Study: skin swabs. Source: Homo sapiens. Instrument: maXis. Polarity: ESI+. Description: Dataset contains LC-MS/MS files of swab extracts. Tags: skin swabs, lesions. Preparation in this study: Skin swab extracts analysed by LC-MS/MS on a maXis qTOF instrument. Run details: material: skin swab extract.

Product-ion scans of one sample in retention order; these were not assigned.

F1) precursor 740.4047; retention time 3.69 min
# big peaks (over 30%)
740.4067
# mid-size peaks (10 to 30%)
737.5391,661.9380,626.7446,528.3508,306.1879,194.0549,136.0799,133.0902
# small peaks (up to 10%)
720.2006,703.5635,624.8107,612.3590,610.0713,455.9212,437.9241,433.2521,395.1322,390.8706,375.2013,366.2027,356.0717,333.2031,295.1624,269.1677,259.1291,206.0839,193.0467

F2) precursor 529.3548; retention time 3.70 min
# big peaks (over 30%)
490.9850,337.1709,321.2304,277.1563,246.1878,242.0503,191.1304,186.0975,133.0855,103.0743,101.0546
# mid-size peaks (10 to 30%)
529.3531,527.4271,493.0364,464.7644,438.2242,381.0363,351.0114,347.2004,263.1771,249.1565,245.1521,229.1580,189.1264,162.1204,155.0843,117.1072,101.1044

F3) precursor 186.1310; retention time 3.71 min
# big peaks (over 30%)
186.1296,163.1149,145.1054
# mid-size peaks (10 to 30%)
176.0254,168.0958,161.9670,146.1070,128.9514
# small peaks (up to 10%)
169.1146,168.1232,164.1066,162.0964,145.9284,145.1394,143.9475,127.1184,99.0629

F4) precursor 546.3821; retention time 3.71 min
# big peaks (over 30%)
546.3887,103.0749,89.0595
# mid-size peaks (10 to 30%)
544.3654,544.3001,529.3685,451.2070,420.9571,369.2437,369.0049,345.1615,342.9824,325.2265,307.2329,302.0387,294.2019,263.1807,249.1674,249.1318,243.1380,237.1572,215.1196,209.0833,207.1778,205.1454,191.1261,133.0854,99.0416

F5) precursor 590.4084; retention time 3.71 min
# big peaks (over 30%)
590.4128,205.1448
# mid-size peaks (10 to 30%)
588.4023,588.3234,576.3182,575.4080,574.3791,573.3899,553.8654,515.3539,513.2202,493.1442,493.0067,471.2696,453.7675,434.2349,399.2654,369.2100,361.7528,338.0216,310.1400,249.1704,207.0925,177.1130,161.0898,131.0704,129.0909,103.0748

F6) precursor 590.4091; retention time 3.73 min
# big peaks (over 30%)
590.4055,573.3811,133.0846
# mid-size peaks (10 to 30%)
588.4059,574.3903,505.3116,497.3342,293.1936,205.1410,155.1045,147.0985,89.0576
# small peaks (up to 10%)
588.7301,575.3828,498.1952,481.8016,473.2172,435.2918,413.2794,410.2776,376.7861,347.2002,336.1219,310.7729,303.1792,279.0491,266.8852,235.1570

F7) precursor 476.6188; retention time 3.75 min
# big peaks (over 30%)
177.1101,133.0853,89.0604
# mid-size peaks (10 to 30%)
430.2753,331.1815,276.1556,221.1369,124.0793
# small peaks (up to 10%)
473.1325,377.1830,370.1725,327.1167,317.6903,279.1558,269.1349,243.1457,219.1273,199.1198,185.0100,139.0744,139.0527,135.1099,135.0919,134.0903,115.0706,103.0453,102.0664,91.0776

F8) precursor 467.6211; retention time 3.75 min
# big peaks (over 30%)
426.9452,353.2372,323.1648,309.0696,239.1177,193.0493,177.1071,133.0864,131.0924,103.0379
# mid-size peaks (10 to 30%)
449.2547,448.2217,441.2678,420.7285,390.1768,371.2320,352.8442,334.1858,305.0264,246.9025,245.1473,237.1379,216.0631,215.1245,163.0893,156.9466,148.0684,118.9712

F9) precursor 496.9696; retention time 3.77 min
# big peaks (over 30%)
177.1145,133.0872,89.0581
# mid-size peaks (10 to 30%)
480.3142,263.1216,221.1429,219.1194,175.0957,166.1032,159.1064,131.0681,124.0846,117.0917
# small peaks (up to 10%)
493.3038,471.9511,417.1815,309.1882,274.1749,263.1372,237.0808,217.0723,215.1229,180.1698,178.1095,155.0961,103.0393,89.0781,80.0569

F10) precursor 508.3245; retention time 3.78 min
# big peaks (over 30%)
177.1124,133.0851,89.0603
# mid-size peaks (10 to 30%)
265.1598,243.1472,221.1407,199.1246,175.0954,159.1008,131.0699,124.0818,87.0467
# small peaks (up to 10%)
503.3136,415.2521,371.2227,309.1901,254.1281,239.1414,232.1282,203.1280,166.0892,157.0897,155.0976,135.0844,134.0917,117.0921,102.0681,80.0536

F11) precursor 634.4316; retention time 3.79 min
# big peaks (over 30%)
634.4382
# mid-size peaks (10 to 30%)
632.4127,632.3823,624.3688,618.4081,617.4050,193.0482,147.0985
# small peaks (up to 10%)
632.3379,452.2279,349.9642,348.8284,337.0614,331.2040,324.1885,277.1414,271.1458,269.1584,269.0502,251.0435,221.1340,209.1377,205.1300,177.1180,134.0878,131.0869,115.0362,89.0569

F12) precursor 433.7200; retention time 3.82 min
# big peaks (over 30%)
397.1131,394.6968,239.0769,237.0729,228.1228,193.0488,134.0940,133.0868,131.0574
# mid-size peaks (10 to 30%)
431.2166,414.2523,397.2434,396.2341,394.1744,378.1357,350.1731,323.1118,317.2055,275.1548,253.0672,241.8135,232.1037,229.1149,204.0408,194.0942,190.0458,147.0988,90.0640

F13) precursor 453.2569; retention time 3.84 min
# big peaks (over 30%)
237.0797,193.0499
# mid-size peaks (10 to 30%)
444.7325,434.1884,345.7164,281.1085,265.1621,194.0500,177.1140,171.1374,171.1118,161.1156,149.0246
# small peaks (up to 10%)
419.2237,393.1998,385.1927,383.1547,346.2202,341.2291,333.2061,245.1372,242.0707,238.0757,151.0251

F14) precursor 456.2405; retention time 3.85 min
# big peaks (over 30%)
193.0482
# mid-size peaks (10 to 30%)
297.1960,277.2136,237.0738,201.1305,195.0515,161.1211,149.0210
# small peaks (up to 10%)
453.3214,447.2080,416.2022,411.2775,389.1738,350.1512,283.1751,259.8586,239.1648,233.0683,219.1564,205.1422,203.1400,194.0898,189.0433,177.1159,151.0278,145.0446,130.0824,89.0588

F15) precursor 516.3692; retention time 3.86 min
# big peaks (over 30%)
516.3724,499.3477,307.2084
# mid-size peaks (10 to 30%)
505.2846,500.3468,488.0477,485.2984,481.2434,445.2072,396.2298,389.9486,375.2089,370.8328,353.2076,342.0438,335.1813,303.1847,267.1826,263.1828,260.9788,257.1407,218.1607,205.1374,163.1016,161.1183,117.0948,103.0755,103.0512

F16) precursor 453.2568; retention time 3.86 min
# big peaks (over 30%)
228.1194,205.1050,193.0463,147.1036,89.0590
# mid-size peaks (10 to 30%)
447.2269,445.2435,437.2399,413.1428,408.6732,399.2561,399.1758,394.2521,317.2256,283.1116,256.0273,225.1357,215.9953,203.1304,191.0677,187.1083,158.9948,157.0039,147.0661,133.0862,115.9585,103.0727,103.0354

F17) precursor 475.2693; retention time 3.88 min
# big peaks (over 30%)
237.0727,193.0481
# mid-size peaks (10 to 30%)
469.7416,457.7482,390.0360,357.0881,306.1352,282.2052,271.0923,221.1358,147.1027
# small peaks (up to 10%)
460.7321,458.2138,355.1285,353.2113,350.1770,309.1970,296.0414,275.0296,254.1431,252.0538,228.1209,191.1257,175.0957,155.0970,150.0256,103.0732,89.0606

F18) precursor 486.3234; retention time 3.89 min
# big peaks (over 30%)
469.3057,237.0735,193.0454,133.0863,101.0586
# mid-size peaks (10 to 30%)
484.3413,484.2405,480.3020,451.0931,377.0021,309.1821,287.1278,281.0967,277.1933,263.0898,262.1241,262.0990,261.1522,233.0619,222.1383,220.0928,186.1204,175.1334,149.0230,133.0234,121.0982,117.0923,117.0542

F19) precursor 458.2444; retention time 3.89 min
# big peaks (over 30%)
265.1651,237.0760,193.0521,177.1109,133.0864,89.0597
# mid-size peaks (10 to 30%)
451.2233,440.2926,397.2109,395.1842,317.0798,316.8124,307.0762,287.1702,282.1035,252.1198,251.0342,240.0937,238.0744,223.1598,199.0975,194.0540,177.0627,139.0534,131.0710,130.0841,124.0824,112.0760

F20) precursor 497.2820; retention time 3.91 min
# big peaks (over 30%)
237.0749,193.0496
# mid-size peaks (10 to 30%)
460.2265,457.2055,325.1364,275.9890,237.0533,205.1455,177.1114,155.1012,149.0240,133.0855
# small peaks (up to 10%)
491.2318,489.2747,488.7674,481.6608,413.1518,405.1672,399.4022,362.9121,328.6696,315.2098,271.1234,237.1328,194.0552,191.1035,190.0538,152.0563

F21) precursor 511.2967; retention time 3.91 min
# big peaks (over 30%)
237.0738,193.0514,149.0230,89.0611
# mid-size peaks (10 to 30%)
474.2230,459.8727,447.2118,395.6801,392.1935,363.2688,363.1520,345.1977,329.1896,326.1495,306.1623,293.1092,289.1686,282.1013,261.1271,235.1182,228.0919,221.1501,219.1618,214.0754,171.1206,146.0611,133.0800,132.0621

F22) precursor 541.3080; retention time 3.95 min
# big peaks (over 30%)
237.0743,193.0486
# mid-size peaks (10 to 30%)
532.7991,194.0508,177.1134
# small peaks (up to 10%)
535.7833,535.3065,535.2723,521.1983,492.2343,487.3264,438.2254,427.2266,391.7306,367.1453,325.1304,265.1731,221.1425,199.0957,197.0168,191.1237,173.0503,164.9259,150.0345,149.0583,149.0213,133.0831,117.1124

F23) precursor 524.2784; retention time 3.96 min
# big peaks (over 30%)
237.0788,193.0481
# mid-size peaks (10 to 30%)
522.2691,521.3248,483.9824,438.7174,309.1931,238.0429,194.0500,177.1114,131.0750,89.0603
# small peaks (up to 10%)
522.2233,496.7361,488.7737,477.2857,472.3658,465.7109,441.3301,323.2002,310.1161,306.1385,209.1261,167.1123,154.0622,133.0918,128.0409,87.0399

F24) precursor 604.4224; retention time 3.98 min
# big peaks (over 30%)
604.4188
# mid-size peaks (10 to 30%)
602.4153,588.4079,587.3988,568.2488,565.9136,561.5300,525.3026,512.7670,499.7664,339.2212,281.1025,273.0643,263.1462,251.0575,249.1593,221.1454,219.1596,192.1306,191.1264,184.1066,175.0941,174.1194,133.0871,117.0911,103.0714,87.0478,85.0726

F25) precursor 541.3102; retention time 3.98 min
# big peaks (over 30%)
237.0795,193.0454
# mid-size peaks (10 to 30%)
541.3023,539.1582,507.1285,492.2679,464.2513,424.2381,402.0761,391.0329,379.2046,367.1384,363.2055,325.1226,293.1161,291.1130,289.1774,275.1550,267.1149,246.1150,243.1673,229.1167,194.0527,147.0969,133.0854,117.0916,103.0720,87.0446

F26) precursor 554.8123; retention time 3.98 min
# big peaks (over 30%)
237.0700,193.0494
# mid-size peaks (10 to 30%)
553.2590,413.7480,369.1516,347.1859,329.1747,303.2055,262.1085,194.0518,177.1081,149.0228,133.0858
# small peaks (up to 10%)
543.2535,532.8114,483.2846,367.1698,325.1216,313.1365,303.1143,282.1052,239.0765,238.0752,233.0656,219.0677,175.0925,117.0547,101.0615

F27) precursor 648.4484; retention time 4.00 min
# big peaks (over 30%)
648.4522,631.4243,117.0906
# mid-size peaks (10 to 30%)
646.4322,646.3943,643.1231,640.0551,621.3946,543.2499,495.2458,448.1094,413.1907,381.2401,377.2214,358.2116,323.1924,293.2033,219.1581,212.1308,206.1138,203.1198,191.1239,173.0737,155.0970,148.1044,131.0683,101.0764,89.0596

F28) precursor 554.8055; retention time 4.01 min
# big peaks (over 30%)
193.0499,177.1115,133.0821
# mid-size peaks (10 to 30%)
552.3620,547.3184,517.0928,513.1875,463.2550,450.7269,414.1976,335.1772,326.0977,325.1209,302.0548,299.1152,296.2044,281.0947,274.1428,265.1711,259.1650,237.0748,221.1376,196.8654,193.0839,151.0954,134.0889,115.0736,103.0777

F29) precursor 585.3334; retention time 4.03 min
# big peaks (over 30%)
567.5418,193.0482,133.0903
# mid-size peaks (10 to 30%)
583.1804,580.2940,577.8181,577.3244,571.0704,561.5378,532.2468,525.2834,504.2566,479.7759,440.1246,421.7201,390.0370,328.1565,325.1317,282.1056,277.1754,248.1334,237.0746,228.1186,202.0038,193.0891,103.0743,101.0584,87.0416

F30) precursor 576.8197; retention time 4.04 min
# big peaks (over 30%)
353.2198,325.1296,281.0981,237.0754,205.1114,193.0484,177.1109,89.0630
# mid-size peaks (10 to 30%)
573.7726,559.0416,557.3680,543.7412,438.2127,394.2075,391.7076,308.1936,289.1643,238.0755,229.0850,221.1442,175.0950,174.1132,133.0854,129.0947,116.0291,103.0752,103.0400,101.0587
